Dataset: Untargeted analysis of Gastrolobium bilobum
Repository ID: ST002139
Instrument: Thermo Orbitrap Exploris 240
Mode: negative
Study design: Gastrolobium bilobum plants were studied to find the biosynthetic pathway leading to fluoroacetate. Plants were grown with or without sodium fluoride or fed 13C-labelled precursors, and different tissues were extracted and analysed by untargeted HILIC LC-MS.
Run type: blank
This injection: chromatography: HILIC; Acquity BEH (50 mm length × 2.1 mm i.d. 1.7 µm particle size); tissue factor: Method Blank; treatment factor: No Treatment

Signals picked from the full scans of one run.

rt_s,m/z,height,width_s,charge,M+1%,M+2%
217,334.8918,4.0e4,3,-,-,-
217,223.9085,3.2e4,3,-,-,-
218,96.0203,3.4e4,2,-,-,-
218,194.9886,2.7e4,1,-,-,-
218,160.0378,3.9e4,2,-,-,-
218,366.7845,3.4e4,2,-,-,-
218,412.8531,3.1e4,1,-,-,-
218,144.9159,5.5e4,3,-,-,-
218,100.9290,5.4e4,1,-,-,-
218,159.8869,4.4e4,7,-,-,-
218,192.8406,3.5e4,1,-,-,-
218,392.8375,3.4e4,2,-,-,-
218,165.9291,3.4e4,8,-,-,-
218,143.9520,3.0e4,1,-,-,-
218,135.8948,1.1e5,5,-,-,-
218,108.9356,4.4e4,7,-,-,-
218,208.8249,3.7e4,12,-,-,-
218,231.8850,3.2e4,5,-,-,-
218,258.9009,3.1e4,2,-,-,-
218,112.0152,3.1e4,1,-,-,-
218,84.9387,2.8e4,1,-,-,-
218,247.8923,4.4e4,15,-,-,-
218,200.8650,3.5e4,4,-,-,-
218,339.1999,3.5e4,4,-,-,-
218,134.0347,2.6e4,1,-,-,-
218,134.8914,4.0e4,14,-,-,-
218,79.0176,3.9e4,2,-,-,-
218,173.8287,3.3e4,1,-,-,-
218,332.8580,3.2e4,1,-,-,-
219,132.9352,3.1e4,1,-,-,-
219,298.8398,3.3e4,1,-,-,-
219,176.8593,3.1e4,2,-,-,-
219,202.0729,4.8e4,2,-,-,-
219,237.8172,4.2e4,5,-,-,-
219,390.8420,3.8e4,8,-,-,-
219,285.9085,3.2e4,5,-,-,-
219,157.8627,2.6e4,1,-,-,-
219,168.9893,4.1e4,3,-,-,-
219,335.7694,4.4e4,5,-,-,-
219,279.7671,4.0e4,4,-,-,-
219,277.8285,3.6e4,3,-,-,-
219,396.8529,2.8e4,2,-,-,-
220,234.7905,3.2e4,1,-,-,-
220,379.8640,3.1e4,4,-,-,-
220,191.8579,3.0e4,2,-,-,-
220,257.7880,2.9e4,1,-,-,-
220,83.9310,3.4e4,7,-,-,-
220,535.7931,3.0e4,4,-,-,-
220,68.9958,5.6e4,3,-,-,-
220,189.9316,4.2e4,5,-,-,-
220,295.8310,3.9e4,6,-,-,-
220,315.8336,3.5e4,2,-,-,-
220,410.8425,2.6e4,2,-,-,-
220,237.8393,3.1e4,2,-,-,-
220,68.0142,4.0e4,4,-,-,-
220,315.7712,3.1e4,5,-,-,-
220,360.8419,3.0e4,3,-,-,-
221,227.0563,6.3e4,5,-,-,-
221,155.8740,3.1e4,1,-,-,-
221,309.8445,2.6e4,3,-,-,-
221,326.8345,4.1e4,1,-,-,-
221,366.7845,3.3e4,3,-,-,-
221,232.7931,3.1e4,3,-,-,-
221,100.9291,5.5e4,1,-,-,-
221,113.9262,3.1e4,2,-,-,-
221,535.7931,2.8e4,1,-,-,-
221,236.8298,2.7e4,3,-,-,-
221,144.9157,5.6e4,2,-,-,-
221,220.8490,5.3e4,13,-,-,-
221,193.9268,3.3e4,6,-,-,-
221,412.8525,4.0e4,2,-,-,-
221,298.8394,3.3e4,2,-,-,-
221,335.8916,3.1e4,3,-,-,-
222,390.8427,3.3e4,5,-,-,-
222,168.9894,4.3e4,3,-,-,-
222,79.0176,3.7e4,4,-,-,-
222,158.9755,3.5e4,1,-,-,-
222,184.9843,2.8e4,2,-,-,-
222,200.8516,5.0e4,1,-,-,-
222,150.9164,4.4e4,4,-,-,-
222,136.8946,3.4e4,2,-,-,-
222,112.0152,2.8e4,2,-,-,-
222,369.8579,4.0e4,8,-,-,-
222,400.8452,3.6e4,4,-,-,-
222,130.9397,6.3e4,5,-,-,-
222,326.8344,4.7e4,2,-,-,-
222,301.7752,2.8e4,4,-,-,-
222,197.8566,2.6e4,1,-,-,-
223,227.0546,6.2e4,3,-,-,-
223,323.8724,3.7e4,2,-,-,-
223,352.8678,3.1e4,2,-,-,-
223,203.0743,2.8e4,4,-,-,-
223,144.9312,5.3e4,2,-,-,-
223,344.8513,3.6e4,3,-,-,-
223,157.9314,3.4e4,4,-,-,-
223,469.7810,3.0e4,1,-,-,-
223,227.0599,5.6e4,2,-,-,-
223,100.9290,5.5e4,2,-,-,-
223,241.9138,3.2e4,2,-,-,-
223,236.8298,2.6e4,2,-,-,-
223,68.9958,5.9e4,5,-,-,-
223,405.7873,4.1e4,6,-,-,-
223,215.8766,3.3e4,2,-,-,-
223,493.8201,2.8e4,1,-,-,-
223,367.9064,2.6e4,1,-,-,-
224,223.9085,3.6e4,3,-,-,-
224,335.8915,3.3e4,4,-,-,-
224,182.9194,4.4e4,8,-,-,-
224,379.8637,3.2e4,2,-,-,-
224,312.1720,3.1e4,1,-,-,-
224,332.8578,2.8e4,3,-,-,-
224,194.9886,2.8e4,4,-,-,-
224,392.8699,2.6e4,1,-,-,-
224,228.8538,2.8e4,1,-,-,-
224,309.8444,4.0e4,4,-,-,-
224,185.9473,3.5e4,7,-,-,-
224,335.7693,3.2e4,3,-,-,-
224,121.9045,3.0e4,1,-,-,-
224,202.0725,3.5e4,1,-,-,-
225,198.8320,2.7e4,1,-,-,-
225,200.8524,6.1e4,5,-,-,-
225,96.0203,4.1e4,3,-,-,-
225,119.9242,3.4e4,3,-,-,-
225,150.9164,3.1e4,3,-,-,-
225,314.7845,2.7e4,1,-,-,-
225,277.8283,3.4e4,3,-,-,-
225,193.9269,3.2e4,1,-,-,-
225,285.9086,3.0e4,2,-,-,-
225,255.8621,2.9e4,1,-,-,-
225,199.8904,2.7e4,1,-,-,-
225,344.8514,3.3e4,1,-,-,-
225,195.9059,2.8e4,1,-,-,-
225,355.1582,2.6e4,1,-,-,-
225,341.7187,4.4e4,9,-,-,-
226,66.0098,8.8e4,2,-,-,-
226,193.9322,4.6e4,10,-,-,-
226,339.2000,4.3e4,6,-,-,-
226,412.8521,3.6e4,1,-,-,-
226,147.0187,3.5e4,2,-,-,-
226,144.9159,6.2e4,4,-,-,-
226,277.9065,2.9e4,2,-,-,-
226,222.8409,3.4e4,1,-,-,-
226,121.0394,3.2e4,1,-,-,-
226,405.7872,3.6e4,2,-,-,-
226,171.9470,3.0e4,2,-,-,-
227,237.8243,4.0e4,10,-,-,-
227,315.7714,3.5e4,2,-,-,-
227,193.9267,2.8e4,1,-,-,-
227,398.8479,2.8e4,1,-,-,-
227,147.9470,2.6e4,1,-,-,-
227,297.7818,3.9e4,5,-,-,-
227,224.8270,3.1e4,2,-,-,-
